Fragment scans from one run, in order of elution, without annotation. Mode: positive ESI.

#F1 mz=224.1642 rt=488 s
above 70% of base peak: 206.1537; 224.1643
10-30%: 164.1066
below 10%: 110.0599; 136.0754; 138.0912; 150.0909; 152.1068; 163.0991; 178.1222; 180.1379

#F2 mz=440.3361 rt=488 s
above 70% of base peak: 440.3369
10-30%: 81.0699; 95.0854; 107.0854; 109.1012; 119.0856; 137.0959; 142.0862; 345.1709; 359.1493; 366.2999; 373.1624; 391.1765; 405.1862

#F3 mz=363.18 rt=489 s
above 70% of base peak: 363.1784
30-70%: 285.1479; 299.1634; 317.1741; 331.1528; 345.1689
10-30%: 107.0854; 133.1010; 159.1164; 271.1689; 303.1579; 303.8973; 327.1578; 345.2061

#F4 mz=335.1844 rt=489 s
above 70% of base peak: 335.1841
30-70%: 299.1630; 317.1742
10-30%: 95.0854; 105.0698; 107.0854; 119.0854; 133.1008; 159.1166; 215.1069; 257.1524; 271.1686; 289.1787; 303.1584

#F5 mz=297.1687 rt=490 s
above 70% of base peak: 177.0909; 205.0858; 219.1372; 247.1324
30-70%: 93.0698; 111.0800; 131.0852; 139.0750; 171.1014; 187.1118; 205.1214; 237.1096; 265.1051; 265.1427

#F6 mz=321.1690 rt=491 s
above 70% of base peak: 321.1682
30-70%: 107.0854; 159.1165; 201.1266; 243.1373; 261.1481; 275.1638; 303.1583
10-30%: 145.1010; 157.1006; 187.1115; 215.1427; 229.1218; 257.1526

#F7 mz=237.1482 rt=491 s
above 70% of base peak: 191.1427; 219.1377
30-70%: 177.0907; 177.1269; 237.1477
10-30%: 107.0854; 121.1009; 135.0802; 149.0960; 159.1166; 173.1322; 179.1063; 201.1269; 205.1221

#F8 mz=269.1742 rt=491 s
above 70% of base peak: 209.1533
30-70%: 251.1636
10-30%: 165.1272; 191.1428
below 10%: 107.0854; 121.1010; 149.0957; 149.1323; 163.1479; 173.1324; 177.0907; 195.1011; 209.1172; 269.1748

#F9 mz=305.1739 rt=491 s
above 70% of base peak: 305.1738
30-70%: 259.1689; 287.1634
10-30%: 109.0648; 157.1010; 159.1166; 171.1165; 203.1064; 227.1423; 241.1587; 245.1157; 245.1536; 286.1973; 286.6993

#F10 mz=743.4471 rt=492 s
above 70% of base peak: 743.4495
10-30%: 707.4293; 725.4434
below 10%: 98.0963; 133.1017; 135.0810; 387.2666; 428.0045; 500.2812; 533.7452; 612.0510; 639.3666; 671.4045; 711.4279

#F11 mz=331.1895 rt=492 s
above 70% of base peak: 331.1888
30-70%: 313.1789
10-30%: 93.0699; 107.0852; 109.0645; 131.0852; 133.1008; 145.1012; 157.1006; 171.1166; 177.0894; 225.1279; 271.1693; 285.1842

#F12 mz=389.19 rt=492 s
above 70% of base peak: 389.1940
10-30%: 93.0696; 95.0854; 107.0854; 109.1012; 119.0856; 121.0647; 121.1010; 145.1009; 161.0961; 325.1786; 343.1889; 357.1686; 371.1842

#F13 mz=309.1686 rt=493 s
above 70% of base peak: 309.1675
30-70%: 95.0852; 97.0648; 109.0648; 133.1009; 155.1062; 161.0960; 165.0738; 175.1114; 189.0908; 217.0861; 231.1376; 277.1423; 291.1583

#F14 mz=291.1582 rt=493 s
above 70% of base peak: 291.1581
30-70%: 145.1008; 171.1163; 189.1270; 231.1373; 245.1529; 273.1483; 273.1846
10-30%: 95.0853; 133.1013; 135.0803; 157.1008; 199.1113; 213.1271

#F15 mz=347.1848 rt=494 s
above 70% of base peak: 347.1844
30-70%: 329.1744
10-30%: 107.0854; 133.1010; 145.1006; 157.1010; 171.1168; 213.1272; 255.1379; 269.1530; 283.1686; 287.1636; 301.1787; 311.1625

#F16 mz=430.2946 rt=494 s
above 70% of base peak: 96.0806; 112.0755; 430.2945
10-30%: 81.0335; 93.0697; 95.0490; 109.0646; 121.0646
below 10%: 81.0699; 107.0853; 109.1010; 121.1010; 124.0756; 126.0911

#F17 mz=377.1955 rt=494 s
above 70% of base peak: 377.1944
30-70%: 93.0696; 119.0856; 299.1635; 345.1688; 359.1849
10-30%: 85.0648; 107.0856; 121.1012; 145.1012; 161.0958; 285.1476; 327.1578; 332.2212

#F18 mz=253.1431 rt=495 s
above 70% of base peak: 193.1219; 221.1169; 235.1325; 253.1419
30-70%: 85.0284; 119.0854; 133.1011; 135.0802; 147.1166; 151.0752; 161.0958; 175.1114; 179.1066; 207.1377

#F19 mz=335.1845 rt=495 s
above 70% of base peak: 335.1837
30-70%: 257.1532; 303.1584; 317.1744
10-30%: 107.0853; 119.0854; 135.0800; 145.1011; 171.1166; 173.0960; 187.1116; 215.1065; 271.1683; 299.1633

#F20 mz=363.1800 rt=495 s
above 70% of base peak: 363.1779
30-70%: 345.1691
10-30%: 107.0854; 119.0853; 123.0802; 145.1012; 157.1008; 159.1167; 187.1118; 243.1378; 271.1696; 285.1503; 299.1636; 331.1535

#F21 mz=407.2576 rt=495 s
above 70% of base peak: 407.2552
10-30%: 93.0698; 95.0490; 105.0698; 107.0853; 119.0853; 121.1011; 143.0853; 145.1010; 157.1010; 159.1168; 165.0911; 171.1165; 199.1114

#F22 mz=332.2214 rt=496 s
above 70% of base peak: 85.0648; 332.2213
30-70%: 248.1641
10-30%: 230.1535
below 10%: 95.0851; 109.0648; 205.1228; 209.0809; 227.0910; 251.0914; 265.1429; 283.1168; 314.2110

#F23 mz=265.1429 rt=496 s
above 70% of base peak: 233.1167
30-70%: 145.1008; 149.0960; 173.0958; 187.1113; 191.1063; 205.0851; 205.1218; 233.0809; 265.1427
10-30%: 105.0698; 159.1166; 207.1011; 247.1320

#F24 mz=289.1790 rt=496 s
above 70% of base peak: 289.1790
30-70%: 271.1688
10-30%: 119.0855; 133.1010; 145.1012; 157.1010; 171.1168; 173.0958; 187.1116; 213.1270; 229.1221; 229.1580; 243.1746; 271.1328

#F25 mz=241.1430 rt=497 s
above 70% of base peak: 121.1010; 135.1166
30-70%: 107.0853; 125.0960; 163.1115; 181.1220; 205.1221; 223.1323; 241.1423
10-30%: 119.0854; 145.1010; 167.0702; 177.1272; 181.0857

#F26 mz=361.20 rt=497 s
above 70% of base peak: 361.1996
30-70%: 343.1895
10-30%: 105.0695; 107.0854; 119.0853; 131.0853; 135.0804; 157.1011; 171.1170; 255.1373; 301.1794; 315.1581; 329.1748; 343.1530

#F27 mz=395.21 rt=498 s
above 70% of base peak: 107.0852; 119.0855; 121.1011; 145.1010; 151.0746; 157.1013; 159.1164; 173.0960; 201.0906; 225.1279; 299.1643; 327.1585; 345.1690; 354.2057

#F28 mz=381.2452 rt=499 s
above 70% of base peak: 381.2462
10-30%: 81.0699; 93.0698; 95.0853; 105.0697; 107.0855; 119.0854; 121.1010; 133.1011; 170.1538; 177.1273
below 10%: 79.0542; 109.0648; 121.0647

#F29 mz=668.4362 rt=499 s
above 70% of base peak: 668.4371
10-30%: 88.0392; 650.4268
below 10%: 81.0700; 85.0649; 93.0697; 107.0854; 111.0801; 119.0854; 121.1011; 155.1066; 175.1479; 298.2006; 632.4132

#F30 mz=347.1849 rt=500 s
above 70% of base peak: 347.1837
30-70%: 329.1737
10-30%: 81.0699; 95.0853; 119.0856; 133.1011; 157.1007; 199.1117; 269.1532; 283.1685; 287.1636; 301.1785; 311.1632; 315.1586

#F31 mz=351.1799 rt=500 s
above 70% of base peak: 287.2000; 315.1953; 333.1682; 351.1838
30-70%: 95.0853; 107.0853; 109.0648; 109.1011; 119.0855; 133.1014; 145.1012; 171.1166; 273.1478; 319.1528

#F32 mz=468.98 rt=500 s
above 70% of base peak: 468.9773
10-30%: 169.0129; 174.0674
below 10%: 145.0646; 146.0724; 168.0053; 175.0750; 186.0158; 208.0365; 209.0445; 300.9710; 324.0623; 326.9511; 327.0497

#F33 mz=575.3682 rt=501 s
above 70% of base peak: 575.3683
30-70%: 557.3585
below 10%: 81.0697; 93.0697; 95.0491; 105.0697; 107.0854; 109.0645; 110.0965; 159.0805; 177.0908; 447.3470; 539.3478; 543.2974

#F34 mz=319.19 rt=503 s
above 70% of base peak: 319.1899
30-70%: 145.1009; 287.1638; 301.1791
10-30%: 107.0854; 121.1009; 157.1008; 171.1164; 185.1320; 227.1427; 245.1531; 259.1328; 259.1683; 301.1429

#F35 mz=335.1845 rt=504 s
above 70% of base peak: 335.1836
30-70%: 303.1585; 317.1739
10-30%: 105.0696; 107.0854; 119.0854; 133.1012; 159.1166; 173.0959; 175.1112; 257.1533; 271.1690; 289.1790; 299.1635

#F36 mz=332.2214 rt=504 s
above 70% of base peak: 85.0648; 248.1640; 332.2214
below 10%: 129.0542; 162.1275; 230.1535; 290.2108; 314.2114

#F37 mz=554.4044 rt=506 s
above 70% of base peak: 554.4042
10-30%: 156.1018; 312.2158; 518.3829; 536.3933
below 10%: 95.0854; 110.0963; 138.0911; 238.1795; 294.2054; 444.3460; 462.3565; 480.3676; 500.3722

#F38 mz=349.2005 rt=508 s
above 70% of base peak: 349.1998
30-70%: 93.0699; 95.0854; 107.0854; 119.0854; 121.1009; 131.0852; 145.1007; 157.1014; 159.1169; 271.1680; 285.1841; 313.1784; 331.1900

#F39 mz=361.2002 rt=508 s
above 70% of base peak: 361.1994
10-30%: 95.0853; 105.0696; 107.0852; 109.0645; 119.0852; 135.0805; 171.1169; 283.1685; 325.1792; 329.1377; 329.1747; 343.1528; 343.1905

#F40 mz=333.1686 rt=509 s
above 70% of base peak: 333.1672
30-70%: 315.1585; 315.1953
10-30%: 107.0855; 119.0853; 145.1008; 171.1167; 173.0956; 213.1275; 241.0850; 255.1374; 269.1534; 273.1483; 287.1638

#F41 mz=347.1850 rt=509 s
above 70% of base peak: 347.1838
30-70%: 329.1738
10-30%: 81.0699; 95.0854; 109.1010; 131.0851; 133.1009; 157.1008; 187.1113; 213.1273; 269.1531; 283.1687; 287.1631; 301.1784

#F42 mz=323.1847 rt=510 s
above 70% of base peak: 305.1739; 323.1844
30-70%: 107.0854; 109.0646; 109.1008; 119.0853; 145.1010; 147.1167; 159.1165; 161.0959; 175.1112; 203.1060; 231.1012; 245.1533

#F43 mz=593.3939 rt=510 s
above 70% of base peak: 593.3939
30-70%: 214.1587
10-30%: 229.1821; 256.2054; 461.3514
below 10%: 201.1508; 215.1676; 216.1750; 228.1750; 230.1903; 324.2670; 513.3864; 531.3954; 575.3829

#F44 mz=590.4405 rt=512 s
above 70% of base peak: 590.4449
30-70%: 200.1642; 274.2009
10-30%: 81.0698; 93.0697; 95.0852; 107.0856; 121.1010; 230.1743; 554.4208; 572.4304
below 10%: 109.1005; 147.1168; 536.4031

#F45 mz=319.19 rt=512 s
above 70% of base peak: 319.1894
30-70%: 105.0699; 119.0852; 145.1009; 157.1009; 171.1165; 199.1118; 259.1326; 259.1686; 273.1840; 283.1682; 287.1636; 301.1428; 301.1788

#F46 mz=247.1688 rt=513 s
above 70% of base peak: 247.1690
30-70%: 81.0699; 105.0698; 109.0647; 131.0854; 145.1010; 155.0854; 157.1010; 159.1166; 187.1113; 187.1479; 205.1584; 211.1476; 229.1582

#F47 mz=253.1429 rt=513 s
above 70% of base peak: 253.1422
30-70%: 135.1167; 221.1169
10-30%: 119.0854; 123.0802; 133.1009; 147.1168; 161.0958; 175.1116; 179.1064; 193.0850; 193.1225; 203.1066; 235.1317

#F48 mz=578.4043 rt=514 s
above 70% of base peak: 578.4053
30-70%: 524.3728; 542.3846; 560.3942
10-30%: 266.2110
below 10%: 93.0698; 110.0963; 112.1120; 128.1069; 222.1846; 240.1957; 284.2216; 306.2427; 324.2537

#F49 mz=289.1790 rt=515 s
above 70% of base peak: 151.0752; 289.1794
30-70%: 271.1689
10-30%: 109.0647; 119.0854; 145.1011; 185.1326; 187.1117; 201.1269; 213.1275; 229.1217; 229.1584; 243.1376; 271.1331

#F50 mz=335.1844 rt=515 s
above 70% of base peak: 335.1843
30-70%: 233.1168; 257.1532; 303.1581; 317.1743
10-30%: 95.0856; 107.0854; 119.0853; 121.1011; 145.1012; 159.1168; 171.1168; 285.1476; 289.1791

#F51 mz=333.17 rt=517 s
above 70% of base peak: 333.1678
30-70%: 107.0853; 273.1480; 315.1581; 315.1953
10-30%: 95.0855; 119.0854; 145.1011; 157.1009; 171.1165; 213.1273; 255.1376; 287.1634; 301.1426

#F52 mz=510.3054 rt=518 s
above 70% of base peak: 474.2838; 492.2945
30-70%: 93.0698; 107.0854; 121.0646; 135.0802; 456.2724; 510.3027
10-30%: 95.0853; 105.0696; 119.0855; 153.0907; 159.1165; 438.2633

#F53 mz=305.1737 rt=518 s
above 70% of base peak: 305.1736
30-70%: 163.0748; 245.1528; 259.1686; 287.1635
10-30%: 107.0853; 109.0647; 145.1012; 157.1008; 159.1167; 161.0959; 175.1116; 227.1428; 245.1174

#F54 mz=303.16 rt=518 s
above 70% of base peak: 303.1580
30-70%: 243.1366; 285.1482
10-30%: 107.0856; 119.0853; 145.1011; 157.1009; 171.1164; 201.1269; 225.1267; 239.1435; 257.1534; 285.1847; 294.1951

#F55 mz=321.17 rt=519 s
above 70% of base peak: 321.1678
30-70%: 243.1379; 302.2104; 302.7129; 303.1581
10-30%: 107.0854; 119.0853; 135.0803; 145.1011; 159.1168; 187.1116; 261.1481; 275.1632; 289.1422

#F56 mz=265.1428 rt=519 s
above 70% of base peak: 123.0802; 137.0595; 205.1220; 233.1167; 265.1429
30-70%: 109.0646; 138.1037; 145.1010; 159.1166; 187.1115; 191.1061; 219.1376; 247.1320
10-30%: 127.0752

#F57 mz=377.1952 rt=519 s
above 70% of base peak: 377.1940
30-70%: 107.0854; 299.1639; 359.1839
10-30%: 95.0855; 109.0649; 109.1009; 119.0855; 145.1009; 171.1166; 281.1535; 313.1793; 327.1585; 345.1693

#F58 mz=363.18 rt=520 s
above 70% of base peak: 363.1781
30-70%: 331.1524; 345.1692; 345.2014
10-30%: 83.0490; 93.0697; 95.0853; 105.0698; 107.0854; 119.0853; 133.1007; 157.1010; 285.1481; 303.1584

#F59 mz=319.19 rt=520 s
above 70% of base peak: 319.1895
30-70%: 199.1110; 259.1323; 273.1841; 287.1636; 301.1786
10-30%: 107.0855; 119.0853; 157.1008; 159.1166; 171.1167; 185.1324; 287.1276; 301.1429

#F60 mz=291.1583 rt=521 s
above 70% of base peak: 291.1581
30-70%: 111.0803; 157.1009; 171.1164; 231.1380; 245.1530; 273.1480; 273.1844
10-30%: 105.0698; 107.0854; 135.0803; 185.1317; 213.1272; 259.1320

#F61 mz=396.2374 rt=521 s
above 70% of base peak: 83.0491; 165.0908
30-70%: 95.0490; 95.0853; 139.1113; 179.1426
10-30%: 93.0698; 107.0854; 121.1010; 123.0802; 137.0958; 361.2008; 378.2278; 396.2366

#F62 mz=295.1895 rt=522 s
above 70% of base peak: 249.1847; 277.1792
30-70%: 107.0852; 119.0853; 121.1010; 123.0801; 133.1011; 147.1165; 149.0960; 161.0958; 175.1114; 203.1063; 221.1169; 231.1744

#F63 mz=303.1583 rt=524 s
above 70% of base peak: 303.1578
30-70%: 245.1166; 285.1479
10-30%: 93.0696; 107.0852; 119.0854; 157.1007; 183.1166; 203.1060; 225.1279; 239.1437; 243.1371; 257.1533; 285.1843

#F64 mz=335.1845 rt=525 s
above 70% of base peak: 335.1834
30-70%: 107.0854; 119.0852; 145.1011; 245.1166; 257.1535; 275.1643; 303.1583; 317.1742
10-30%: 93.0695; 95.0852; 159.1171; 243.1375; 289.1790

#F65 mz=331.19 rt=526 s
above 70% of base peak: 331.1891
30-70%: 313.1790
10-30%: 93.0698; 95.0853; 107.0855; 119.0852; 135.0803; 157.1012; 171.1169; 173.0959; 211.1120; 225.1279; 271.1694; 285.1848

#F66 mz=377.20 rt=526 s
above 70% of base peak: 299.1636; 345.1688; 359.1845
30-70%: 107.0854; 119.0855; 133.1015; 159.1172; 171.1166; 173.0963; 225.1271; 243.1385; 327.1583; 331.1897; 341.1738

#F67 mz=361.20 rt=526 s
above 70% of base peak: 361.1999
30-70%: 343.1909
10-30%: 105.0696; 107.0856; 133.1008; 145.1007; 157.1010; 173.0959; 187.1474; 209.1326; 283.1326; 283.1692; 301.1795; 329.1745

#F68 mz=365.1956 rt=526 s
above 70% of base peak: 347.1848; 365.1945
30-70%: 105.0700; 107.0854; 109.1010; 119.0854; 135.0803; 145.1010; 171.1164; 185.0957; 287.1637; 301.1789; 315.1584; 333.1684

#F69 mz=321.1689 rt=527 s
above 70% of base peak: 321.1678
30-70%: 261.1481; 289.1426; 303.1584
10-30%: 107.0854; 133.1013; 187.1116; 201.1268; 215.1074; 229.1222; 243.1380; 302.2103; 302.7122; 303.1946

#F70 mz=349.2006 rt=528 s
above 70% of base peak: 257.1534; 349.2001
30-70%: 173.0959; 219.1016; 229.1221; 285.1844; 313.1791; 331.1897
10-30%: 95.0855; 107.0855; 171.1166; 193.0858; 203.1061; 221.1160

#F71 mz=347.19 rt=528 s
above 70% of base peak: 301.1784; 315.1662; 329.1740
30-70%: 93.0696; 107.0854; 109.1010; 145.1008; 157.1009; 159.1166; 171.1165; 269.1530; 283.1686; 287.1271; 287.1632

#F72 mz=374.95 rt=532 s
above 70% of base peak: 301.8989
10-30%: 220.9832; 222.9811
below 10%: 107.0852; 119.0854; 145.1011; 297.1479; 343.1540; 357.1671; 357.2031; 374.9516

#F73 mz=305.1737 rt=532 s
above 70% of base peak: 305.1737
30-70%: 245.1542; 259.1686; 287.1635
10-30%: 107.0854; 119.0855; 145.1010; 157.1011; 159.1168; 171.1165; 185.1319; 227.1423; 245.1172; 273.1480

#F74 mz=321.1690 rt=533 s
above 70% of base peak: 321.1679
30-70%: 107.0852; 119.0856; 121.1008; 123.0801; 159.1166; 187.1121; 201.1276; 229.1219; 261.1480; 275.1631; 289.1427; 303.1584; 303.1961

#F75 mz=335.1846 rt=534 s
above 70% of base peak: 335.1833
30-70%: 81.0698; 107.0854; 109.0645; 109.1011; 119.0856; 157.1011; 159.1169; 243.1373; 257.1533; 275.1637; 289.1790; 303.1585; 317.1739

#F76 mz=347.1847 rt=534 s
above 70% of base peak: 347.1841
30-70%: 329.1740
10-30%: 145.1012; 157.1007; 159.0804; 171.1165; 185.1321; 213.1268; 227.1428; 269.1531; 283.1690; 287.1636; 301.1792; 315.1589

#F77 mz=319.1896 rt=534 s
above 70% of base peak: 319.1895
30-70%: 199.1114; 287.1635; 301.1787
10-30%: 93.0698; 107.0853; 119.0854; 157.1007; 159.1164; 171.1166; 213.1275; 259.1332; 259.1686; 273.1843

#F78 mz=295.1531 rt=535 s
above 70% of base peak: 249.1480
30-70%: 217.1222; 235.1324; 263.1273; 295.1526
10-30%: 157.1007; 159.1167; 175.1116; 189.1271; 193.1216; 197.0808; 203.1060; 245.1170; 277.1431

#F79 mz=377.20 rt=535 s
above 70% of base peak: 107.0853; 299.1634; 345.1683; 359.1843
30-70%: 81.0699; 95.0854; 119.0858; 123.0800; 135.0805; 145.1011; 159.1172; 161.0961; 267.1375; 327.1577

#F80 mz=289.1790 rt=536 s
above 70% of base peak: 289.1790
30-70%: 271.1687
10-30%: 109.0647; 119.0854; 133.1008; 145.1009; 149.0595; 151.0750; 159.1166; 171.1167; 187.1116; 189.1275; 229.1223; 229.1584

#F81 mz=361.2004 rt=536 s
above 70% of base peak: 361.1990
30-70%: 115.0751; 127.0387
10-30%: 97.0648; 119.0854; 133.1007; 135.0802; 149.0961; 157.1017; 227.1073; 269.1519; 315.1939; 329.1738; 343.1900

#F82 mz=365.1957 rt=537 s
above 70% of base peak: 107.0854; 133.1008; 365.1951
30-70%: 93.0698; 95.0854; 109.0645; 109.1012; 119.0854; 157.1008; 159.1165; 161.0963; 171.1167; 333.1684; 347.1841

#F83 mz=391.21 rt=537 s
above 70% of base peak: 149.0232
30-70%: 391.2111
10-30%: 81.0698; 95.0851; 107.0854; 109.0646; 109.1011; 121.1011; 135.0804; 157.1013; 183.1167; 313.1788; 359.1845; 373.1977

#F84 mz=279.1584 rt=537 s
above 70% of base peak: 219.1375; 247.1322; 279.1590
30-70%: 119.0854; 145.1011; 149.0231; 159.0804; 159.1166; 173.1319; 187.1115; 201.1270; 219.1013; 233.1530; 261.1481

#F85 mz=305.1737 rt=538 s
above 70% of base peak: 305.1736
30-70%: 245.1538; 287.1633
10-30%: 109.0648; 119.0855; 121.1010; 145.1006; 151.0753; 157.1010; 171.1163; 185.0961; 185.1323; 259.1682; 295.7049

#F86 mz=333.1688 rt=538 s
above 70% of base peak: 333.1673
30-70%: 105.0696; 315.1953
10-30%: 95.0854; 109.0647; 121.1010; 133.1010; 157.1011; 171.1169; 213.1275; 255.1376; 273.1480; 301.1445; 315.1585

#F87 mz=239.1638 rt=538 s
above 70% of base peak: 239.1637
30-70%: 85.0648; 137.0959; 193.1220; 221.1534
10-30%: 109.0647; 151.0753; 179.1064
below 10%: 119.0855; 133.1010; 151.0387; 161.0960; 165.0909; 207.1014

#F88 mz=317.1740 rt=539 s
above 70% of base peak: 317.1735
30-70%: 299.1632
10-30%: 107.0854; 119.0852; 151.0750; 157.1010; 171.1167; 179.0704; 183.1162; 197.1318; 239.1432; 243.1382; 257.1536; 271.1688

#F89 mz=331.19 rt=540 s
above 70% of base peak: 331.1887
30-70%: 313.1790
10-30%: 95.0854; 105.0696; 107.0851; 145.1007; 161.0962; 183.1161; 187.1116; 197.1325; 211.1109; 229.1223; 271.1691; 285.1841

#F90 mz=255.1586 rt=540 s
above 70% of base peak: 139.0751; 181.0857; 195.1378
30-70%: 101.0595; 107.0854; 109.1010; 111.0802; 121.0645; 135.0803; 163.1115; 167.0701; 195.1010; 223.1322
10-30%: 95.0854

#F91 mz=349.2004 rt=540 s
above 70% of base peak: 349.1994
30-70%: 81.0699; 105.0697; 107.0853; 119.0854; 121.1011; 145.1009; 157.1008; 159.1165; 161.0955; 171.1167; 271.1686; 317.1740; 331.1894
